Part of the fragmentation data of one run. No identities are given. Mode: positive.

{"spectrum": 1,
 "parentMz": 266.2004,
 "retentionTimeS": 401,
 "x": [95.0834,96.0877,97.9675,104.0513,110.1063,124.0797,129.1011,130.0850,134.9548,135.1153,152.0130,152.0700,191.0970,191.1156,212.1720,220.0878,221.0960,222.0582,238.1241,257.1968,259.1631,266.2031],
 "relInt": [2764,1382,2488,2788,1256,1683,10000,2035,1282,1558,1809,3167,1231,1432,1356,5400,1583,1407,1583,2111,2236,1658]}

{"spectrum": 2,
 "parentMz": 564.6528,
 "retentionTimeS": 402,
 "x": [102.0661,113.0581,117.0894,124.0797,133.0853,134.0879,146.0934,155.0983,168.1067,175.0955,177.1122,190.1205,199.1255,221.1379,232.1285,243.1520,265.1649,309.1918,428.8335,561.8179,561.9401,562.4399],
 "relInt": [3140,612,601,3906,10000,768,1653,4316,1300,543,6587,655,4019,4395,1223,2727,1445,965,747,1154,783,803]}

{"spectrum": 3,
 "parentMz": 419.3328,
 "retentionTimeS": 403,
 "x": [100.1109,112.0860,114.0902,128.1061,142.0856,147.1124,156.1015,185.1647,199.1805,213.1595,227.1754,241.1908,258.2292,269.1854,297.7325,326.2440,340.2594,354.2748,368.2901,385.3283,416.3129,419.3354],
 "relInt": [10000,1224,3386,4556,5483,1459,7520,1367,2678,1953,2769,1520,1368,1357,1237,2522,5156,3438,1083,1066,1876,2522]}

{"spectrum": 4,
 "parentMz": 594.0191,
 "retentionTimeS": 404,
 "x": [102.0663,117.0904,124.0798,131.0705,133.0850,134.0885,146.0930,155.0983,166.0894,168.1065,177.1121,188.1032,190.1198,199.1251,221.1382,232.1299,243.1518,265.1645,287.1778,309.1931,466.2337],
 "relInt": [2817,565,3330,416,10000,409,2109,4170,509,1091,6509,504,527,2886,3855,421,2106,1733,468,507,465]}

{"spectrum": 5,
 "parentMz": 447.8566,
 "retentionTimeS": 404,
 "x": [100.1106,102.0664,124.0801,133.0852,142.0854,177.1120,202.1913,213.1593,216.2066,220.1676,227.1755,276.7106,283.7170,284.2200,326.2435,340.2594,340.7606,341.2618,347.2682,347.7675,403.8093,404.3108],
 "relInt": [5010,3459,2179,4778,3601,1807,1710,2281,1759,1370,3342,1682,5684,1682,2708,10000,2893,1271,3853,1812,7251,3201]}

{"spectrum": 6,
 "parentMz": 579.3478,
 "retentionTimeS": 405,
 "x": [102.0664,124.0790,133.0849,144.0760,146.0924,155.0986,168.1070,177.1125,188.1033,199.1268,210.1165,221.1384,243.1521,265.1647,303.0984,309.1898,326.2445,327.2466,441.8403,457.8275,458.3290,458.8246],
 "relInt": [3505,2751,10000,711,3346,4180,1033,6008,953,3289,822,3440,2008,2024,1244,827,2503,722,1776,3964,1797,727]}

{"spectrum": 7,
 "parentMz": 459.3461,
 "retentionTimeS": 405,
 "x": [100.1108,102.0662,104.0516,114.0904,124.0800,129.1015,133.0852,142.0855,144.0759,146.0933,155.0982,156.1014,177.1118,213.1595,227.1749,283.7176,326.2444,340.2589,354.2754,403.8104,448.8225,457.8275],
 "relInt": [2803,6265,1584,1416,4202,2810,8955,4219,1088,2410,2264,1462,3650,1588,1759,1769,4380,4282,1356,1479,1908,10000]}

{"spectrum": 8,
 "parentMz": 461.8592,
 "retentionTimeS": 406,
 "x": [100.1106,102.0661,104.0516,114.0901,124.0797,129.1017,133.0854,142.0859,144.0761,156.1013,177.1126,213.1590,227.1751,283.7182,326.2435,340.2592,354.2744,403.8102,448.8219,457.8276,458.3294,458.8298],
 "relInt": [3540,2106,1606,2275,2106,3760,3862,5073,1558,2441,1689,2416,2036,1729,5752,5635,1768,1741,1698,7837,10000,2898]}

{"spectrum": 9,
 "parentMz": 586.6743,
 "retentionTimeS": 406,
 "x": [102.0657,124.0799,131.0693,133.0852,146.0920,155.0988,168.1064,177.1126,188.1041,199.1251,210.1166,221.1384,232.1307,265.1640,303.1019,448.8248,457.8264,458.3284,458.8293,459.3328,570.4120,570.9191],
 "relInt": [1604,3931,1287,6357,1149,2317,1743,3872,1158,1396,1039,1584,1337,1387,1802,1010,10000,7217,1445,1267,1317,1267]}

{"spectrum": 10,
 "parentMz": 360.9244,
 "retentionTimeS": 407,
 "x": [97.0637,100.1111,104.0524,109.1006,120.0793,121.0640,129.1005,130.0874,137.0232,221.1265,257.1953,263.1054,281.1199,303.7039,318.8747,322.2406,331.7272,334.8940,357.1455,357.2362,358.1496,359.2075],
 "relInt": [1399,1666,4341,2037,2325,1646,9917,1399,2366,1666,1852,2510,1914,1729,1501,1482,1378,1461,10000,1420,1893,1749]}

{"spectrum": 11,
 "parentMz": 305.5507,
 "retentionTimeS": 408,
 "x": [95.0843,101.1059,104.0517,109.0994,119.0842,123.1157,129.1015,130.0858,130.1039,147.1121,257.1972,266.2022,266.7050,275.2080,276.1914,280.8630,281.1960,285.8703,286.8653,287.2021,292.2062,299.8826],
 "relInt": [2754,955,7266,802,822,759,10000,1678,834,1949,2778,2705,674,2625,637,1050,580,591,1268,638,603,535]}

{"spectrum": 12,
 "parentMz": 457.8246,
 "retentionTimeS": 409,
 "x": [100.1108,114.0906,129.1019,142.0855,156.1017,202.1910,210.1489,213.1601,227.1760,234.1836,290.7252,291.2272,297.7336,326.2453,340.2590,354.2754,354.7762,355.2794,410.8181,411.3194,448.8224,457.8278],
 "relInt": [9399,1389,1818,2678,2964,4846,1465,1470,4177,2000,4871,2289,1873,1736,6260,9897,4448,1667,5044,4133,1450,10000]}

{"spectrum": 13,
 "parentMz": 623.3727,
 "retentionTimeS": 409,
 "x": [102.0662,117.0910,120.0799,124.0801,131.0694,133.0851,146.0932,155.0986,168.1066,175.0967,177.1121,199.1260,212.1334,221.1383,233.1639,243.1521,265.1643,309.1902,388.2539,492.3156,492.8175,569.4510],
 "relInt": [2900,601,721,2598,648,10000,2913,3496,1254,818,8315,3171,695,3806,858,1920,1809,938,1174,985,620,695]}

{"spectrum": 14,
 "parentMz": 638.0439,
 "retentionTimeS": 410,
 "x": [102.0661,117.0907,124.0796,131.0702,133.0854,144.0768,146.0930,155.0987,166.0898,168.1055,175.0958,177.1120,178.1166,190.1201,199.1249,210.1153,221.1382,243.1515,265.1647,279.8405,287.1766,309.1902],
 "relInt": [3440,945,3687,808,10000,654,3113,4597,677,1180,656,8467,574,691,3762,611,4426,2668,2056,448,409,865]}

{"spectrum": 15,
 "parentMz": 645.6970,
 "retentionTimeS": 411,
 "x": [102.0664,124.0797,133.0850,144.0766,146.0927,155.0991,166.0901,177.1118,188.1027,199.1253,210.1161,215.1021,221.1382,243.1495,254.1416,265.1643,286.1761,314.1712,329.1819,445.2104,558.2951,645.6951],
 "relInt": [2325,2666,10000,3411,2369,2023,3994,5186,3071,1718,1899,1415,3430,1749,1617,1475,1744,4631,2472,3616,1617,2847]}

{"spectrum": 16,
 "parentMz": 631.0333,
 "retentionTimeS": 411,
 "x": [102.0665,113.0594,117.0905,124.0804,133.0853,144.0764,155.0999,166.0899,175.0948,177.1118,188.1032,213.1234,214.1249,221.1395,232.1296,307.1676,379.9689,380.3049,568.9476,569.4488,628.3840,629.3825],
 "relInt": [2023,923,1226,2827,10000,1050,1416,1938,1071,4546,1367,4856,775,1346,839,797,2241,909,1558,1656,825,1001]}

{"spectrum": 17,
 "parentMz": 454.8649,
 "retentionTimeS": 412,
 "x": [100.1107,142.0857,156.1010,202.1915,210.1489,213.1599,216.2069,227.1752,234.1833,283.7175,290.7250,291.2266,297.7331,326.2441,340.2589,347.2673,347.7690,354.2755,354.7767,410.8170,411.3184,453.3441],
 "relInt": [9727,2729,2671,3374,1583,1469,3076,3494,1852,3950,6304,1937,1667,1765,5659,6108,2695,10000,2888,8799,4304,1470]}

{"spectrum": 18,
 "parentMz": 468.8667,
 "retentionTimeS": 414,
 "x": [100.1110,112.0860,114.0902,128.1059,142.0856,156.1012,185.1647,213.1596,227.1750,239.1861,269.1855,290.7255,326.2437,340.2598,341.2634,347.2676,347.7693,354.2753,368.2910,410.8171,411.3188,468.8708],
 "relInt": [10000,1951,3521,2269,7788,4971,2319,2947,3442,1434,2053,1541,6567,9058,1760,2783,1405,4192,1318,2256,1537,1301]}

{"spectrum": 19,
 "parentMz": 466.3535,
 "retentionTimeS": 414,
 "x": [100.1107,112.0858,114.0902,128.1064,142.0857,156.1014,185.1651,210.1489,213.1592,227.1755,239.1866,241.1902,269.1862,290.7259,326.2436,340.2591,341.2630,347.2680,347.7686,354.2754,410.8177,411.3191],
 "relInt": [10000,2480,3015,2122,7280,5063,1902,1357,3076,3940,1584,1187,2046,2286,5356,9146,1808,2888,1476,4253,2937,1451]}

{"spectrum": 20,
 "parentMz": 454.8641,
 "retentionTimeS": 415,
 "x": [100.1109,142.0858,156.1014,202.1915,210.1494,216.2066,227.1750,234.1832,283.7171,284.2185,290.7256,291.2270,326.2441,340.2592,347.2676,347.7696,354.2754,354.7770,410.8172,411.3184,411.8179,453.3433],
 "relInt": [8208,2178,2391,1730,1755,3518,5566,1499,3936,1221,5464,1940,1547,5249,10000,3779,5854,1046,7920,3601,1071,1984]}

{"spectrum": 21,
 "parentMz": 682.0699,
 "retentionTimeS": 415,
 "x": [102.0666,117.0907,124.0794,131.0706,133.0849,144.0759,146.0934,155.0979,166.0891,168.1068,177.1121,178.1154,188.1030,190.1209,199.1246,212.1348,221.1383,243.1520,265.1644,287.1789,309.1902,329.1792],
 "relInt": [2466,1015,3232,685,10000,615,2100,3748,650,1086,6504,471,753,720,2388,475,4021,2386,2115,611,978,490]}

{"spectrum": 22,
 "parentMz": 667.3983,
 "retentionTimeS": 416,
 "x": [102.0662,103.0380,123.0613,124.0798,133.0857,134.0890,146.0929,155.0979,166.0894,177.1128,178.1154,188.1020,199.1241,221.1375,243.1511,265.1641,309.1898,394.2918,448.8486,590.9311,591.9359,664.4626],
 "relInt": [3777,994,1223,3398,10000,1362,2764,4404,1113,9771,1243,1322,3162,6460,4385,2277,1262,4026,1232,1550,1223,1064]}

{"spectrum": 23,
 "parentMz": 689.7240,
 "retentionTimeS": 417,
 "x": [133.0857,155.0975,177.1118,213.1600,221.1384,229.1175,326.2436,327.2467,439.3277,440.3309,552.4114,553.4183],
 "relInt": [1153,474,629,404,410,413,10000,1873,5000,1390,1697,546]}

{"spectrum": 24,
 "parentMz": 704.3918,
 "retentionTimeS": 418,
 "x": [102.0659,124.0795,133.0848,134.0887,144.0756,146.0935,155.0986,166.0902,168.1084,177.1125,188.1031,199.1264,210.1175,221.1397,232.1295,243.1501,254.1424,265.1640,309.1928,317.7314,702.7443,704.3954],
 "relInt": [1428,2764,10000,1112,2467,974,1335,1960,994,6138,2454,2040,2020,2283,1072,1217,1954,1105,1210,1079,954,1697]}

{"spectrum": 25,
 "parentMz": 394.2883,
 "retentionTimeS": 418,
 "x": [95.0842,104.0517,116.0697,129.1017,144.0649,159.0914,242.1865,257.1953,270.1219,300.8763,301.2128,312.1340,321.7055,374.2708,376.7792,380.2763,383.2078,385.2933,385.7950,388.2876,388.9543,394.2912],
 "relInt": [233,888,538,3242,724,634,405,186,200,289,429,216,235,226,309,283,226,1726,718,847,510,10000]}

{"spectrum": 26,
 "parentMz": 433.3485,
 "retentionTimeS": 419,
 "x": [100.1110,101.1141,102.0660,114.0902,120.0808,124.0802,128.1060,129.1025,133.0858,142.0868,156.1014,177.1110,199.1806,224.1654,227.1758,241.1913,283.2015,354.2741,355.2775,368.2909,385.3289,433.3521],
 "relInt": [10000,544,663,517,404,435,2737,470,691,751,3450,435,585,401,1002,566,518,1500,426,776,579,1055]}

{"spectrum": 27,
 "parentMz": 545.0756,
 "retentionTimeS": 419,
 "x": [102.0662,111.0714,117.0898,124.0796,131.0695,133.0852,134.0883,144.0767,146.0930,155.0983,166.0894,168.1068,177.1121,178.1155,188.1022,190.1198,199.1250,221.1386,243.1516,265.1648,309.1909,541.3146],
 "relInt": [4434,518,569,5479,547,10000,526,671,3296,4731,657,1688,7139,498,490,794,2668,3511,1600,1409,723,523]}

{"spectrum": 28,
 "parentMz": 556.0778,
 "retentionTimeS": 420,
 "x": [102.0663,117.0899,124.0797,131.0696,133.0852,134.0887,144.0765,146.0931,155.0984,166.0898,168.1066,175.0965,177.1120,188.1027,190.1202,199.1249,221.1382,243.1512,265.1643,309.1906],
 "relInt": [3867,526,4548,578,10000,657,611,3223,3899,756,1450,436,6094,758,528,2474,3059,1522,1383,531]}

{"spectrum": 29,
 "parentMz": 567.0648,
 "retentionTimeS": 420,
 "x": [102.0661,117.0900,124.0798,131.0698,133.0853,134.0886,144.0762,146.0931,155.0983,166.0897,168.1068,177.1121,188.1033,190.1203,199.1252,210.1164,221.1385,232.1295,243.1515,265.1646,309.1909,567.0663],
 "relInt": [4128,668,4668,645,10000,516,966,3196,3743,1099,1207,6260,873,540,2632,717,3301,471,1614,1285,570,618]}

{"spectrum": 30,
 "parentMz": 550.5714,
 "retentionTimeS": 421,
 "x": [102.0663,117.0899,124.0798,133.0854,134.0901,144.0772,146.0932,155.0986,166.0898,168.1066,177.1119,188.1028,190.1193,199.1244,210.1174,221.1387,232.1303,243.1523,265.1652,285.1492,287.1711,309.1901],
 "relInt": [3074,816,5043,10000,623,1581,3095,4106,1636,1993,4840,1446,986,2040,898,2730,1155,1224,1410,1091,559,583]}

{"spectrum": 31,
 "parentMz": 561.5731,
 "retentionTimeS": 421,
 "x": [102.0664,124.0795,131.0694,133.0853,144.0762,146.0926,155.0985,166.0896,168.1069,177.1119,188.1027,190.1198,199.1255,210.1163,212.1317,221.1381,232.1297,243.1527,254.1425,265.1642,287.1724,309.1911],
 "relInt": [4282,4397,595,10000,2654,3494,3467,1844,1541,6655,1553,948,2590,1600,555,2600,849,1356,726,1131,490,468]}

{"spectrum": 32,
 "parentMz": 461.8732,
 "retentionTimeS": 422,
 "x": [100.1108,102.0660,124.0799,133.0852,142.0863,146.0931,156.1014,177.1118,202.1914,216.2073,227.1755,234.1829,290.7256,291.2270,297.7331,298.2350,340.2591,354.2754,354.7770,361.2832,417.8253,418.3270],
 "relInt": [8872,3748,4065,5557,1610,1436,2407,1975,1453,3298,2559,3154,4812,1776,4282,1422,4277,10000,3335,3838,7163,3452]}

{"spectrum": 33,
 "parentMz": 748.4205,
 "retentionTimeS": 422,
 "x": [102.0658,117.0902,124.0791,133.0853,144.0768,146.0934,166.0893,177.1116,188.1015,190.1192,199.1244,210.1165,221.1393,232.1289,265.1630,276.1530,298.1716,299.7342,365.2854,380.7697,381.2767,748.4280],
 "relInt": [1848,1704,2949,10000,3120,2319,2778,5229,1442,1245,1219,2346,2961,1638,1467,1245,1140,1323,1232,2463,2058,1245]}

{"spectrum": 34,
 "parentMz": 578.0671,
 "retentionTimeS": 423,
 "x": [102.0662,117.0901,124.0798,131.0698,133.0852,134.0889,144.0761,146.0931,155.0982,166.0898,168.1068,175.0959,177.1124,188.1028,190.1201,199.1252,221.1382,243.1514,265.1645,309.1911],
 "relInt": [3755,573,4502,556,10000,529,845,2966,3662,704,1454,519,6182,604,728,2781,3374,1757,1536,552]}

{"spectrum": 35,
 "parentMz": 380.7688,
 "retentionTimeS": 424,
 "x": [97.0996,104.0519,129.1013,130.0855,147.1126,195.1495,209.1893,212.1766,226.2162,227.2201,257.1974,259.1627,268.1667,275.2077,285.1918,363.2544,363.7556,371.7659,372.2592,372.7608,373.2601,380.7721],
 "relInt": [497,3018,2754,698,1236,634,376,585,2183,402,686,977,513,1520,424,1203,654,578,5884,2159,885,10000]}

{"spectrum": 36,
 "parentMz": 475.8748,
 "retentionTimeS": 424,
 "x": [100.1108,102.0662,112.0862,114.0905,124.0796,128.1062,133.0853,142.0857,156.1016,177.1118,185.1647,199.1804,213.1599,227.1750,269.1855,326.2437,340.2595,341.2626,354.2750,368.2906,417.8255,475.8791],
 "relInt": [10000,2296,1028,2174,2228,2423,3169,4421,4910,1151,1366,1324,1868,2307,1338,2515,8066,1440,5181,1530,1738,1201]}

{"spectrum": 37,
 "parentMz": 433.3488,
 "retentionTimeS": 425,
 "x": [100.1109,101.1134,102.0657,128.1064,129.1041,133.0848,156.1014,199.1805,213.1958,224.1643,227.1754,241.1909,258.2272,283.2028,320.2692,354.2752,355.2783,368.2913,382.3057,385.3287,433.3524],
 "relInt": [10000,657,468,4089,403,617,5669,1562,431,440,1658,873,581,1087,1142,4692,990,537,739,1279,2109]}

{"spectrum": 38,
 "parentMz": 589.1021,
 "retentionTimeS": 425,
 "x": [102.0663,111.0714,117.0900,124.0798,131.0699,133.0852,144.0769,146.0930,155.0988,166.0906,168.1070,177.1120,188.1031,190.1196,199.1250,210.1155,212.1343,221.1384,232.1301,243.1518,265.1638,309.1906],
 "relInt": [3525,635,780,4209,571,10000,723,3103,4128,886,1862,6348,779,910,2734,617,479,3242,448,1635,1360,567]}

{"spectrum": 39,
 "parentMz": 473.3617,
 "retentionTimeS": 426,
 "x": [100.1108,102.0661,112.0860,114.0906,128.1063,133.0851,142.0859,156.1014,185.1646,199.1804,213.1600,227.1754,239.1868,269.1860,290.7249,326.2440,340.2596,341.2624,354.2751,368.2901,369.8012,417.8266],
 "relInt": [10000,1017,1005,2196,2059,1454,4929,4648,1508,1334,1860,2469,1140,1379,878,3223,8101,1481,5718,1365,988,1599]}

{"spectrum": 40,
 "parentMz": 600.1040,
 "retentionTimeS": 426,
 "x": [102.0664,111.0717,117.0901,124.0797,131.0692,133.0853,134.0885,144.0761,146.0928,155.0983,166.0897,168.1068,177.1119,188.1028,190.1204,199.1252,210.1156,212.1334,221.1381,243.1511,265.1648,309.1905],
 "relInt": [4241,466,589,4851,660,10000,749,737,3323,3784,837,2010,7749,613,913,2878,506,642,3718,2262,1775,934]}

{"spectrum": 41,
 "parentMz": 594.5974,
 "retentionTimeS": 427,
 "x": [102.0662,111.0715,117.0897,124.0795,133.0855,144.0765,146.0269,146.0937,155.0987,166.0899,168.1065,177.1121,188.1028,190.1198,199.1253,210.1169,221.1391,232.1294,243.1512,254.1426,265.1635,276.1547],
 "relInt": [4944,759,886,4963,10000,1832,637,3132,3333,2181,2336,6060,1837,1047,2688,1047,2917,693,1364,759,1699,677]}

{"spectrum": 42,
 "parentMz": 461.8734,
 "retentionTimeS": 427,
 "x": [100.1105,102.0667,133.0855,142.0851,156.1004,177.1124,210.1494,216.2072,224.1642,227.1755,234.1823,290.7249,291.2254,297.7329,298.2332,340.2615,354.2755,354.7769,355.2784,361.2823,417.8261,418.3276],
 "relInt": [5078,907,1366,948,1534,681,813,3025,788,1490,1997,3711,993,3005,717,1975,10000,3105,1064,1200,4590,1991]}

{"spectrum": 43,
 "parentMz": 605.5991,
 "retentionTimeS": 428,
 "x": [102.0663,124.0797,131.0699,133.0855,144.0761,146.0932,155.0986,166.0904,168.1063,177.1122,188.1026,190.1191,199.1255,210.1158,221.1382,232.1304,243.1523,254.1436,265.1645,353.2172,602.2946,603.2966],
 "relInt": [2769,2499,671,6777,955,2296,1519,977,1301,4143,1068,501,1725,1006,2505,952,1063,493,769,471,10000,4751]}

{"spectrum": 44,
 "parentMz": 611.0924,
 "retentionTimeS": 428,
 "x": [102.0661,117.0902,124.0798,131.0698,133.0853,144.0766,146.0928,155.0986,166.0899,168.1069,175.0968,177.1125,188.1028,190.1203,199.1255,210.1161,221.1388,232.1281,243.1513,265.1642,267.1337,309.1909],
 "relInt": [3757,758,4338,887,10000,1030,3611,3923,662,1378,531,7349,771,981,2617,518,3748,558,1561,1792,533,713]}

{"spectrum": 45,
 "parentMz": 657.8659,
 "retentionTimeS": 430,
 "x": [102.0662,124.0796,129.1013,133.0852,144.0761,146.0932,155.0986,166.0900,177.1121,187.1074,188.1035,199.1251,210.1169,221.1385,300.1916,328.1861,329.1830,428.2495,459.2266,572.3156,642.3815,654.8665],
 "relInt": [3894,4275,1244,10000,2461,2585,2568,2913,4976,1978,1942,1416,1418,1989,2112,6406,5068,1559,3372,1467,1389,1199]}

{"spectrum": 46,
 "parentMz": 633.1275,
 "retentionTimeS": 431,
 "x": [102.0662,117.0902,124.0800,131.0698,133.0851,134.0878,144.0764,146.0936,155.0983,166.0899,168.1069,175.0971,177.1119,178.1150,188.1031,190.1206,199.1254,221.1381,243.1518,265.1648,309.1896,615.3776],
 "relInt": [3872,881,4114,648,10000,673,1249,3459,3511,1003,1498,659,7358,585,972,1153,2603,3794,1899,2269,770,540]}

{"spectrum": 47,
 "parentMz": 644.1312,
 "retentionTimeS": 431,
 "x": [102.0663,117.0896,124.0798,131.0701,133.0853,134.0880,144.0765,146.0932,155.0981,166.0898,168.1066,177.1121,188.1030,190.1202,199.1252,212.1325,221.1386,232.1296,243.1511,265.1652,309.1900,353.2163],
 "relInt": [3474,997,4504,651,10000,519,1196,3428,3076,1166,1287,7422,748,1265,3232,534,3770,610,1736,1779,1035,609]}

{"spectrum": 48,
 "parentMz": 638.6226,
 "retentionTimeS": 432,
 "x": [102.0666,117.0897,124.0800,133.0853,144.0768,146.0930,155.0981,166.0895,168.1066,173.1282,177.1119,188.1030,190.1203,199.1243,210.1153,221.1388,243.1518,265.1645,615.3774,615.8816,617.3529,635.3228],
 "relInt": [3723,1477,3489,10000,1107,2271,3606,2115,1918,1259,7896,1740,1722,2382,1060,2512,1510,1749,2426,1833,1309,1187]}

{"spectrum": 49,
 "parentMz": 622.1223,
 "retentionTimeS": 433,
 "x": [102.0664,117.0902,124.0793,133.0852,144.0754,146.0934,155.0971,159.1126,161.1169,166.0904,168.1071,177.1119,188.1025,190.1195,199.1255,212.1323,221.1381,243.1515,254.1446,448.2229,466.2321,581.9552],
 "relInt": [3352,2030,4016,10000,1180,3264,2747,3396,850,1874,1414,5083,750,1378,2913,818,1688,1527,1055,770,1478,1168]}

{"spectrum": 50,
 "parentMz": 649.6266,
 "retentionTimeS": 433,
 "x": [102.0657,117.0907,124.0798,131.0696,133.0852,144.0761,146.0931,155.0989,166.0906,168.1081,177.1123,188.1028,199.1256,210.1164,221.1391,232.1302,243.1502,265.1666,276.1557,624.3558,624.8617,646.3212],
 "relInt": [3582,916,4548,1124,10000,1473,2869,3274,1639,1523,6782,1296,2162,1281,1964,878,1542,1737,765,1467,859,2480]}

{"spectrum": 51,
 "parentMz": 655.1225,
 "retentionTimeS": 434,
 "x": [102.0660,117.0899,124.0800,133.0855,144.0757,146.0931,155.0986,166.0904,168.1060,177.1125,188.1027,190.1198,199.1252,210.1163,221.1384,243.1511,265.1652,309.1901,328.1870,329.1824,459.2280,572.3168],
 "relInt": [3362,950,3618,10000,981,3916,2861,1063,1455,5972,1116,1251,2412,1138,3145,1718,2212,872,2747,1036,1270,865]}

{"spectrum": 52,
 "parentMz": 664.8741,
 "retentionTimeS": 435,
 "x": [102.0661,124.0793,133.0853,143.1171,146.0932,177.1123,187.1077,225.1234,243.1341,258.1454,314.2069,329.1819,330.1855,342.2022,343.2051,428.2505,473.2426,474.2469,579.3332,586.3260,642.3818,664.8776],
 "relInt": [673,990,2227,820,739,1096,2944,4697,3804,742,2666,6411,823,10000,1803,1880,3931,916,656,1316,1266,763]}

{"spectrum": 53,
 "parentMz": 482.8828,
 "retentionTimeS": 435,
 "x": [100.1107,114.0906,128.1062,142.0858,156.1014,185.1642,199.1802,213.1597,227.1750,241.1899,267.1342,269.1855,283.2012,326.2436,340.2592,341.2625,354.2750,355.2779,361.2833,368.2908,424.8333,482.8860],
 "relInt": [10000,891,2539,1917,5264,948,1205,966,1748,920,1700,833,906,1428,5249,959,4238,834,980,1204,961,1194]}

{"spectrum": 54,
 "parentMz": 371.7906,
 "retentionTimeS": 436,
 "x": [101.1060,112.0750,129.1017,130.0851,147.1125,195.1485,212.1748,250.1826,257.1970,268.1656,275.2073,285.1920,293.1734,312.2902,354.2761,354.7793,362.7902,363.2802,363.7823,364.2823,370.2233,371.7943],
 "relInt": [844,507,4004,1493,1674,856,685,1858,945,691,2485,587,542,945,1465,682,653,8936,3303,618,815,10000]}

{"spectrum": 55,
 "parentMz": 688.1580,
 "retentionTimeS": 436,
 "x": [102.0663,117.0895,124.0796,133.0851,144.0758,146.0930,155.0983,166.0897,168.1065,177.1121,190.1194,199.1254,221.1384,243.1501,265.1648,363.2816,371.7940,372.2951,372.7960,683.8510,684.3544,684.8544],
 "relInt": [2374,1145,3650,8789,1169,3069,3481,1185,1559,5654,1011,2134,2954,1431,2069,1027,10000,4297,1111,3713,4033,2891]}

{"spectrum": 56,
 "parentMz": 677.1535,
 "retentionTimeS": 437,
 "x": [102.0665,124.0800,133.0852,146.0937,155.0987,166.0901,177.1121,187.1071,190.1197,199.1246,213.1234,221.1377,225.1236,243.1336,243.1498,314.2076,329.1807,342.2024,343.2072,351.1629,461.2403,473.2422],
 "relInt": [2583,1980,6294,1835,1331,1093,3837,1906,1071,1821,10000,1725,1208,1433,1269,1060,1525,3469,1049,1113,1391,1507]}

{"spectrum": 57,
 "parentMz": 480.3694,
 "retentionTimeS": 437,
 "x": [100.1107,102.0664,114.0907,124.0797,128.1061,133.0853,142.0861,156.1012,177.1124,185.1642,199.1806,213.1596,227.1749,241.1904,269.1861,283.2024,326.2437,340.2596,341.2624,354.2747,368.2899,424.8318],
 "relInt": [10000,2275,1045,1643,2177,2542,2299,4287,1322,893,1317,1052,1951,1063,918,916,1122,6406,1208,4111,1144,833]}

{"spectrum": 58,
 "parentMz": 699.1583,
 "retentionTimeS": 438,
 "x": [102.0660,117.0896,124.0798,133.0853,144.0763,146.0930,155.0985,166.0901,168.1066,177.1124,188.1031,190.1189,199.1250,210.1166,221.1381,243.1515,265.1640,287.1781,309.1917,326.2433,377.7935,378.2959],
 "relInt": [2681,1175,4031,10000,715,2207,2815,906,1782,6006,1422,869,2644,674,3340,1478,1544,667,750,709,1824,1208]}

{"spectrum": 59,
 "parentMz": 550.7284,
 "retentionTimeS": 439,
 "x": [102.0660,111.0717,117.0905,124.0796,131.0693,133.0851,134.0875,144.0765,146.0929,155.0988,166.0902,168.1066,177.1123,188.1012,190.1194,199.1247,221.1382,243.1505,254.1426,265.1638,309.1902,548.8252],
 "relInt": [3984,424,556,3821,989,10000,563,681,4219,3840,1340,1542,6025,902,742,2441,2441,1050,546,1769,650,452]}

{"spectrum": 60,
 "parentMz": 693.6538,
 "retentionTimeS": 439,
 "x": [102.0666,124.0800,133.0848,146.0930,155.0994,166.0897,168.1075,177.1117,188.1036,199.1249,221.1378,243.1513,326.2438,327.2466,377.7948,378.2941,439.3280,440.3303,552.4135,553.4153,691.3438,691.8403],
 "relInt": [3328,2225,8208,2878,1780,1270,1349,4734,1246,1722,2477,1490,10000,3206,1536,1094,5054,1821,1791,1185,1124,2137]}

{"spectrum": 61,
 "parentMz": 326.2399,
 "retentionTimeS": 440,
 "x": [95.0848,100.0758,103.0506,104.0518,105.0685,107.0839,109.0990,111.0911,114.0895,116.9642,118.9831,120.0816,125.0246,129.1022,134.9779,142.0874,152.9470,185.1643,186.1727,213.1591,222.1608,317.2092],
 "relInt": [1426,3945,1504,2051,977,1660,1074,1172,3418,1191,957,2168,1133,6660,1367,1152,4746,10000,957,5039,1055,918]}

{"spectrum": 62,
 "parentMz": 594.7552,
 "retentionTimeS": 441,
 "x": [102.0662,117.0901,124.0798,131.0696,133.0853,134.0879,144.0764,146.0930,155.0985,166.0901,168.1070,177.1123,188.1031,190.1201,199.1252,210.1158,221.1380,232.1291,243.1509,265.1647,287.1758,309.1903],
 "relInt": [4900,822,5391,602,10000,680,1371,4102,3823,1263,1843,6299,912,1174,2360,735,3262,465,1566,1349,459,773]}

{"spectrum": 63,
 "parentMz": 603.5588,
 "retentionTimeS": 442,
 "x": [102.0662,117.0905,124.0798,131.0694,133.0851,134.0887,144.0764,146.0929,155.0984,166.0899,168.1070,177.1120,188.1031,190.1197,199.1250,210.1158,221.1381,232.1302,243.1513,254.1423,265.1649,309.1912],
 "relInt": [4089,746,5361,709,10000,499,1055,3828,3420,1194,1698,6274,1050,1029,2556,629,3140,702,1737,618,1680,637]}

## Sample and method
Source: Photorhabdus or Xenorhabdus
Acquired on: impact
Preparation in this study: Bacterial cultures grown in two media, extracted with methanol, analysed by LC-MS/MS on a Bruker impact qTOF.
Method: Bruker impact qTOF LC-MS/MS
Material: bacterial culture extract
Extract: methanol
Data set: PhotoXeno Thai screen
